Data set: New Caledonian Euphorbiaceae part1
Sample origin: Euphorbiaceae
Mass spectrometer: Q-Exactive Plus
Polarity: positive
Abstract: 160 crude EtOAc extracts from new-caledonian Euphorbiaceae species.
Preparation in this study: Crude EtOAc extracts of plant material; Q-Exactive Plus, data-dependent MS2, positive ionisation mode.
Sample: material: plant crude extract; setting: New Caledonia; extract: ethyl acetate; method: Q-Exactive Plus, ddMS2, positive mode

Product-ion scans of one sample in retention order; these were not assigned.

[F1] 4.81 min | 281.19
281.190 252
266.166 43
239.143 111
238.135 44
225.127 394
212.116 70
211.112 664
210.103 70
199.112 207
198.100 89
197.096 999
196.088 41
185.096 547
184.085 53
183.080 324
173.096 50
171.080 239
170.072 47
159.080 53
147.080 45
145.065 89
111.117 43
97.102 179
95.086 58
83.086 185
81.070 50
69.070 227
57.071 74
55.055 141

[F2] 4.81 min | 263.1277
263.127 999
248.104 228
246.121 61
245.117 735
233.080 316
232.108 31
231.101 37
227.107 35
221.116 173
221.082 128
217.122 62
214.097 36
213.091 188
209.081 280
206.094 27
205.085 38
203.105 66
203.070 94
195.065 75
193.122 44
193.086 46
191.070 65
189.091 86
185.096 76
179.069 46
177.055 26
175.075 176
151.075 28
123.044 26

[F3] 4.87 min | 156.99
133.975 209
125.003 325
115.964 999
106.992 263
97.008 97
92.948 110
78.998 43
74.938 321

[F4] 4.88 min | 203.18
203.179 965
175.148 76
161.133 201
160.120 109
148.120 72
147.117 999
146.104 139
145.101 75
133.101 377
123.117 78
121.101 221
119.086 317
116.952 31
109.101 324
107.086 285
105.070 275
95.086 435
93.070 133
91.054 107
84.960 154
83.086 32
81.070 248
69.070 79
67.055 71

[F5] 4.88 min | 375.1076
358.099 96
357.096 831
343.077 91
342.073 999
340.089 78
339.086 902
329.102 179
327.049 161
324.061 101
315.086 88
314.077 120
311.091 363
281.081 82
273.075 564

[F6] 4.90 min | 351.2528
260.209 45
259.205 999
241.194 204
199.148 69
185.132 164
175.148 225
173.132 152
171.117 187
161.132 437
159.117 320
157.100 148
149.132 317
148.120 57
147.116 841
145.101 345
143.085 53
135.116 497
133.101 639
131.085 209
123.080 44
121.101 529
119.086 498
109.101 210
107.086 573
105.070 433
95.086 393
93.070 691
91.054 248
83.086 62
81.070 417
79.055 356
71.086 46
69.070 149
67.055 314
57.034 68
55.055 77

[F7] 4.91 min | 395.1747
395.172 32
312.118 38
311.116 493
182.154 152
99.100 47
98.097 999

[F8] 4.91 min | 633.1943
633.193 999
338.080 27
109.059 27
60.910 25

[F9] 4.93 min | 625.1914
575.152 196
565.170 313
547.159 532
533.145 149
529.149 468
519.167 174
515.133 90
505.149 120
501.153 177
488.143 149
487.138 544
470.130 130
469.127 782
459.144 127
455.097 124
442.129 87
441.123 571
423.108 106
395.075 111
381.094 127
378.067 132
377.065 999
193.049 361
183.065 545
179.070 138
169.049 652
155.070 158
151.039 218
141.055 212
137.060 108
125.096 177
123.044 283
119.049 102
81.070 102
69.034 100
64.058 160

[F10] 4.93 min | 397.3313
361.311 231
313.114 147
211.206 135
161.132 57
153.128 64
149.132 78
147.117 133
145.101 59
139.111 70
135.117 390
133.101 148
131.086 140
123.117 134
121.101 500
119.086 244
114.091 137
111.117 57
109.101 493
107.086 380
105.070 141
98.097 281
97.101 163
97.065 145
95.086 999
93.070 432
91.055 60
85.102 320
83.086 240
81.070 948
79.055 217
71.086 374
71.049 61
69.070 475
67.055 407
57.070 392
55.055 142

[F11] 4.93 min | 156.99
133.975 202
126.955 31
125.002 318
115.964 999
106.992 252
97.008 91
92.948 99
78.997 45
74.938 325

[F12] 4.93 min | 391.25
391.245 86
149.023 999
71.086 108
57.071 107

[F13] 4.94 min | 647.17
647.171 999
629.162 327
587.148 199
516.511 48
463.100 75
436.106 53
419.109 74
230.124 66
223.153 54
166.195 45
138.911 55
88.106 44

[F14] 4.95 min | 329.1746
329.174 398
311.164 787
293.153 312
283.168 359
278.130 55
269.153 775
268.144 163
267.138 201
265.157 249
255.174 108
255.138 54
253.123 227
251.143 658
243.102 95
241.158 368
241.121 154
239.143 531
237.127 54
236.119 208
228.109 56
227.141 196
227.107 999
225.127 534
223.112 156
215.106 616
213.126 200
213.090 174
211.112 163
201.091 56
199.112 494
187.112 364
185.096 103
121.065 100
97.065 56
95.086 118
69.070 56

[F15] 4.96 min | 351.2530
260.209 63
259.205 999
241.194 257
199.148 73
185.132 235
175.148 191
173.132 212
171.117 265
161.132 569
159.117 381
157.101 137
149.132 397
147.117 889
145.101 336
143.086 128
135.117 445
133.101 729
131.085 235
129.070 71
122.105 60
121.101 532
119.086 620
117.070 61
109.101 223
107.086 619
105.070 490
95.086 440
93.070 662
91.054 343
85.065 58
83.086 78
81.070 596
79.055 357
69.070 193
67.055 347
55.055 54

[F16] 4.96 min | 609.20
591.185 86
573.171 34
549.174 125
541.148 102
535.119 115
532.164 114
531.164 735
523.134 33
514.154 94
513.154 796
503.169 80
499.138 39
495.140 38
489.151 46
485.156 45
485.085 94
481.127 141
475.103 34
471.145 294
463.114 37
457.091 181
453.131 204
439.104 108
435.122 31
423.105 229
421.092 35
389.064 44
381.096 96
379.080 79
361.071 187
179.071 182
177.054 999
119.049 45

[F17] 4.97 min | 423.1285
349.120 34
348.120 343
331.113 106
330.109 694
329.102 239
321.095 33
315.086 134
312.099 134
305.102 112
303.086 47
301.106 42
287.091 43
284.104 48
279.085 34
219.065 77
205.050 34
198.048 47
197.044 999
195.065 168
194.057 110
181.049 70
179.070 67
155.071 78
154.062 64
151.075 91
95.086 32
64.068 30
64.065 89

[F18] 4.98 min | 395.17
377.352 198
312.119 37
311.117 425
197.201 432
182.154 134
98.097 999
57.070 30

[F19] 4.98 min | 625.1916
575.150 159
566.174 102
565.168 316
548.158 104
547.159 507
533.143 146
529.149 468
519.164 204
515.132 107
505.151 159
501.156 157
497.121 125
488.140 108
487.139 626
470.132 130
469.127 784
459.142 128
455.099 127
441.123 535
423.109 121
405.060 110
381.097 161
378.067 98
377.065 999
363.085 104
193.049 363
183.065 440
179.069 145
169.049 622
155.070 116
151.039 170
141.054 217
125.096 201
123.044 251
119.049 102
81.070 151

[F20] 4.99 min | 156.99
133.974 216
125.002 282
115.964 999
106.992 224
97.008 88
92.948 101
78.997 45
74.938 311

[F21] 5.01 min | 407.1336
358.099 90
357.096 999
340.088 65
339.086 533
329.101 156
321.075 30
315.086 260
297.076 33
287.091 114
277.106 111
273.074 75
245.080 63
212.118 155

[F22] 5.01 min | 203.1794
203.179 999
180.984 75
175.148 73
161.132 326
160.124 28
148.120 71
147.117 742
145.101 29
135.116 76
134.962 25
133.101 496
123.117 91
121.101 210
120.089 29
119.086 384
116.952 25
110.104 29
109.101 433
107.085 244
105.070 432
95.086 443
93.070 75
91.054 36
84.960 209
83.086 73
81.070 250
69.070 122
67.055 78
57.070 29
55.055 29

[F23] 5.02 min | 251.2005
251.201 37
204.928 119
191.179 39
177.127 38
163.111 122
159.117 36
149.132 101
149.096 82
145.101 77
137.132 119
135.117 252
133.102 37
131.085 97
123.117 158
121.101 351
119.086 40
109.101 231
107.086 235
105.070 36
97.065 36
95.086 559
93.070 231
85.065 76
81.070 999
79.055 104
69.070 107
67.055 750
57.071 115
55.055 36

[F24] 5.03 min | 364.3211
364.320 261
272.258 329
257.267 35
256.263 562
254.247 35
242.248 124
118.086 47
102.091 53
92.058 36
91.055 999
88.076 77
57.071 32

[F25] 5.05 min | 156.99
133.975 209
125.003 268
115.964 999
106.992 205
97.008 80
92.948 101
78.997 34
74.938 317

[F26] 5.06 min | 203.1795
203.179 999
175.148 114
162.135 28
161.132 318
160.124 81
148.120 62
147.117 913
145.101 50
134.104 49
133.101 466
123.117 79
121.101 219
119.086 375
109.101 370
107.086 263
105.070 289
97.101 52
95.086 477
93.070 83
91.055 64
84.960 176
83.086 99
81.070 374
69.070 142
67.055 50
64.995 95
55.055 63

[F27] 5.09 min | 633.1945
633.192 999
615.185 58
188.053 42
65.997 41
56.008 55

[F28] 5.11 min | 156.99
133.975 186
125.003 278
115.964 999
106.992 222
97.008 80
92.948 104
78.997 38
74.938 315

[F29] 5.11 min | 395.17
395.175 33
312.120 45
311.117 519
182.154 162
99.100 46
98.097 999
57.071 34

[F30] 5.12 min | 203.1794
203.179 999
175.148 89
161.132 222
160.124 20
159.116 23
148.120 51
147.117 670
145.101 21
135.117 62
134.104 25
133.101 383
123.117 92
121.101 180
119.086 315
110.105 22
109.101 402
107.086 246
105.070 250
97.101 22
95.086 548
93.070 106
91.054 53
84.960 45
83.086 53
81.070 260
79.055 25
69.070 86
67.055 55
57.070 21
55.055 54

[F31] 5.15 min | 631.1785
631.177 999
461.082 104
388.057 27
345.061 29
329.852 23
113.843 28
110.899 29
103.131 23

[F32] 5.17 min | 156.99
133.975 199
125.002 243
115.964 999
106.992 189
97.008 69
92.948 101
78.997 31
74.938 311

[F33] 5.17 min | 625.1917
589.171 33
565.169 109
557.138 59
548.163 34
547.158 371
539.132 40
530.151 122
529.149 999
529.074 54
519.164 36
515.132 154
501.152 116
497.122 118
492.101 61
487.142 274
473.087 390
470.125 33
469.127 306
461.082 33
455.095 108
441.129 37
423.108 256
414.075 40
377.065 390
287.027 33
193.049 110
183.064 260
179.070 153
169.049 264
155.070 46
151.038 106
141.054 40
123.044 56
69.034 32
64.067 119
64.063 265

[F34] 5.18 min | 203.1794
203.179 999
180.984 27
175.148 102
175.112 24
162.973 25
161.133 213
159.117 26
157.101 21
147.117 694
145.101 27
143.085 22
135.116 27
134.962 25
133.101 338
123.117 76
121.101 256
119.086 331
116.952 36
109.101 443
107.086 290
105.070 309
95.086 571
93.070 162
91.054 40
84.960 220
83.086 35
81.070 323
69.070 116
67.055 69
55.055 28

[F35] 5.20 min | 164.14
164.143 999
131.974 162
113.964 675
100.025 21
90.948 76
72.938 191

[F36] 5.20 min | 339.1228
280.106 55
279.101 560
264.079 45
252.110 131
251.106 996
231.064 31
203.070 148
173.060 73
135.044 56
121.065 999

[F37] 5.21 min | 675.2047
675.204 540
615.184 79
555.159 42
370.102 983
329.094 103
328.091 999
328.053 36

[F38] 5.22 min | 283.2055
283.205 999
241.158 121
236.879 34
231.900 38
228.145 26
227.143 213
215.142 55
214.131 44
213.127 360
201.127 211
200.115 57
199.111 641
198.105 25
189.127 37
187.112 229
185.096 163
175.112 147
173.096 174
171.080 41
161.096 202
159.080 33
147.080 154
135.117 39
123.117 76
109.101 44
107.086 29
97.101 73
95.086 47
93.070 29
83.086 107
81.070 37
69.070 218
57.070 42
55.055 90

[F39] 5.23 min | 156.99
133.975 195
125.003 224
115.964 999
106.992 179
97.008 78
92.948 110
78.997 35
74.938 302

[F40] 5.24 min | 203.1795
203.179 999
175.148 109
161.132 262
148.120 59
147.117 855
135.117 64
133.101 349
123.117 98
121.101 223
119.086 383
110.105 40
109.101 748
107.086 249
105.070 384
96.089 39
95.086 713
93.070 111
91.054 53
83.086 61
81.070 332
69.071 172
67.055 108
57.071 27
55.055 58
